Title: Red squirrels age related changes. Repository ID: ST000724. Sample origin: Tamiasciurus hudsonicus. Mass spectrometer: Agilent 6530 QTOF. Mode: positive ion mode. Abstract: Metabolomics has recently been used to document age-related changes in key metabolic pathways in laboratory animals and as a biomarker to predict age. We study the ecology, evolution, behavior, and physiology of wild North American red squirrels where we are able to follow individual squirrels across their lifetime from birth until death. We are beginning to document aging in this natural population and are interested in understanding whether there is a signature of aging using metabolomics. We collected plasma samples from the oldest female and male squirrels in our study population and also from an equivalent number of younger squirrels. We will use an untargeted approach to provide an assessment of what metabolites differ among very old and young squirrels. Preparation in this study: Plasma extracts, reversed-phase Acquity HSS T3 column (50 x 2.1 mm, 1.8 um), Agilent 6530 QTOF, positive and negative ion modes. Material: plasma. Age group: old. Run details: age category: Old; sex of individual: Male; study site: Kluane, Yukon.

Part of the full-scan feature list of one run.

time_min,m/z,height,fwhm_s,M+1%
24.72,724.529,1.5e4,5,50
24.74,818.568,2.1e4,5,53
24.74,792.588,2.0e4,5,52
24.74,724.525,1.7e4,5,44
24.74,856.581,7.5e3,7,54
24.74,726.537,6.8e3,4,44
24.74,816.581,6.1e3,7,61
24.74,818.574,2.0e4,5,56
24.74,742.570,1.5e4,4,50
24.74,726.543,7.0e3,4,43
24.74,417.770,3.2e3,4,52
24.75,756.557,1.5e4,4,48
24.75,143.959,7.1e3,4,-
24.75,424.777,6.6e3,4,55
24.75,823.596,3.7e3,5,-
24.76,125.986,1.3e4,4,-
24.76,405.770,7.7e3,3,48
24.76,84.960,5.8e3,4,-
24.76,184.986,5.3e3,5,-
24.76,168.982,4.8e3,4,-
24.76,750.544,4.0e3,5,-
24.76,776.580,3.1e3,5,-
24.77,798.054,4.1e3,3,-
24.82,788.592,4.4e3,6,-
24.83,813.039,3.1e3,9,-
24.84,412.271,6.3e3,10,31
24.84,742.542,1.4e4,3,45
24.84,794.588,7.2e3,5,-
24.84,420.757,4.4e3,7,-
24.85,758.611,1.4e4,4,34
24.85,790.570,7.3e3,5,-
24.85,791.566,7.0e3,4,-
24.86,818.606,1.5e4,5,53
24.86,792.057,4.8e3,7,-
24.87,750.544,1.8e4,5,51
24.89,820.599,3.7e3,4,-
24.90,771.574,4.3e3,5,74
24.91,766.574,6.0e3,7,55
24.92,779.561,1.2e4,5,95
24.92,789.044,4.5e3,4,114
24.92,776.563,4.1e3,6,61
24.92,860.614,3.9e3,8,60
24.92,781.058,3.3e3,6,47
24.92,801.569,3.0e3,3,-
24.93,780.583,2.1e4,5,46
24.93,478.331,1.1e4,6,30
24.93,339.184,5.7e3,6,22
24.93,591.264,3.8e3,6,42
24.93,421.264,3.6e3,13,63
24.93,702.548,3.2e3,4,59
24.93,407.758,3.2e3,5,-
24.94,758.577,8.7e3,7,51
24.94,726.545,7.4e3,5,41
24.94,804.571,6.0e3,4,72
24.94,802.572,3.9e3,6,68
24.94,184.985,1.3e4,7,8
24.94,756.584,6.8e3,7,-
24.94,99.969,4.9e3,7,-
24.94,805.577,4.5e3,5,-
24.94,824.605,3.8e3,5,-
24.94,127.957,3.3e3,7,-
24.95,143.959,1.5e4,7,-
24.95,168.982,9.9e3,7,19
24.95,141.959,5.3e3,7,-
24.95,819.590,4.6e3,6,-
24.95,817.063,4.6e3,5,-
24.95,821.586,4.6e3,3,-
24.96,145.954,5.8e3,7,-
24.96,733.619,4.6e3,4,-
24.96,140.995,4.5e3,7,-
24.96,738.544,4.4e3,5,48
24.97,841.572,3.1e3,6,-
24.97,426.767,3.0e3,5,-
24.98,416.780,1.0e4,5,59
24.98,748.585,9.9e3,6,49
24.98,506.361,6.1e3,7,36
24.98,842.571,3.4e3,6,90
24.98,757.597,3.2e3,4,-
24.98,426.268,3.2e3,3,-
24.99,436.777,1.5e4,5,57
24.99,834.078,4.9e3,4,-
24.99,853.569,4.0e3,4,113
24.99,445.763,3.3e3,5,-
24.99,84.960,1.2e4,7,-
24.99,814.566,6.5e3,2,41
25.00,860.612,7.2e3,4,47
25.00,732.589,3.6e3,5,-
25.00,767.597,3.5e3,3,-
25.00,619.295,3.3e3,7,39
25.01,822.600,1.6e4,4,51
25.01,412.777,9.9e3,3,56
25.01,820.587,8.6e3,7,-
25.01,504.346,3.7e3,3,34
25.01,747.630,3.2e3,4,-
25.01,404.782,3.1e3,4,58
25.02,818.071,5.3e3,3,44
25.02,826.569,3.1e3,8,66
25.03,424.777,1.2e4,3,62
25.03,829.569,5.4e3,5,96
25.20,815.059,4.8e3,8,61
25.21,726.545,1.5e4,4,50
25.21,805.572,1.2e4,8,91
25.21,766.541,4.5e3,3,-
25.21,818.072,3.9e3,7,-
25.22,782.599,1.6e4,5,51
25.22,421.765,5.4e3,10,-
25.22,424.778,4.9e3,11,-
25.22,420.764,3.2e3,9,65
25.22,807.073,3.2e3,11,-
25.23,413.279,1.5e4,9,-
25.23,506.362,9.7e3,9,-
25.23,424.780,5.2e3,4,-
25.23,826.593,3.0e3,7,-
25.24,858.599,1.9e4,5,55
25.24,720.592,1.4e4,5,45
25.24,806.579,9.3e3,12,-
25.24,437.784,4.1e3,6,57
25.24,804.576,4.0e3,12,-
25.24,830.580,3.9e3,12,90
25.24,337.167,5.7e3,10,25
25.24,742.572,3.3e3,5,43
25.25,766.558,4.5e3,8,-
25.25,425.279,3.3e3,7,-
25.26,800.072,3.6e3,7,-
25.26,434.275,3.4e3,11,-
25.27,827.571,4.3e3,8,-
25.27,807.580,4.1e3,14,-
25.28,819.078,6.1e3,7,-
25.29,758.598,2.0e4,6,46
25.29,815.623,1.5e4,5,-
25.29,406.778,7.2e3,6,58
25.29,780.576,6.1e3,8,50
25.29,816.608,5.0e3,5,-
25.29,802.606,4.3e3,9,-
25.29,835.075,3.6e3,5,-
25.29,339.171,3.6e3,7,22
25.29,429.372,3.9e3,6,45
25.29,828.068,3.6e3,10,107
25.29,532.376,3.2e3,7,33
25.30,782.582,7.0e3,5,-
25.30,820.076,3.0e3,11,-
25.31,822.079,5.4e3,7,58
25.31,716.559,3.2e3,5,46
25.32,429.785,3.0e3,5,48
25.33,842.601,1.2e4,5,53
25.33,798.074,3.2e3,13,-
25.34,840.588,1.1e4,6,54
25.34,404.780,9.1e3,5,49
25.34,413.772,7.0e3,4,41
25.34,762.600,6.7e3,6,54
25.34,414.768,3.4e3,6,48
25.35,383.757,7.2e3,5,61
25.35,783.580,3.4e3,2,-
25.36,799.574,6.4e3,5,-
25.36,431.786,4.6e3,5,61
25.38,848.613,1.1e4,5,57
25.38,870.589,3.2e3,4,68
25.39,392.778,6.2e3,3,59
25.39,799.074,3.0e3,6,-
25.40,781.616,1.0e4,5,-
25.40,507.363,3.2e3,13,-
25.41,434.772,4.8e3,12,55
25.41,399.297,3.5e3,5,-
25.44,437.785,9.7e3,6,59
25.44,843.590,7.3e3,9,92
25.45,816.599,1.3e4,9,49
25.45,847.089,3.3e3,5,46
25.45,852.575,3.1e3,9,97
25.48,841.080,4.1e3,12,-
25.49,831.585,9.0e3,10,95
25.49,833.084,3.1e3,12,-
25.50,838.084,3.2e3,5,-
25.51,426.287,1.4e4,12,34
25.51,363.183,4.5e3,12,27
25.51,827.618,3.9e3,10,-
25.51,802.060,3.8e3,4,34
25.51,433.771,3.0e3,12,76
25.52,774.544,1.7e4,4,52
25.53,395.756,3.7e3,5,57
25.54,431.785,5.2e3,5,61
25.54,685.436,3.2e3,5,43
25.54,785.600,1.3e4,6,-
25.54,842.601,8.5e3,6,-
25.54,400.778,4.8e3,5,53
25.55,792.584,7.1e3,6,59
25.55,836.082,3.5e3,3,-
25.55,826.081,3.0e3,11,52
25.57,408.765,5.1e3,6,54
25.57,826.084,3.1e3,6,-
25.59,419.786,1.8e4,5,53
25.59,750.541,1.4e4,5,46
25.59,520.376,4.7e3,6,-
25.59,633.310,4.3e3,6,42
25.59,828.594,4.1e3,8,81
25.59,182.971,4.0e3,8,-
25.59,781.586,3.6e3,7,-
25.59,174.958,3.6e3,11,-
25.59,820.085,3.2e3,4,-
25.59,830.591,3.1e3,5,-
25.59,337.167,3.0e3,7,-
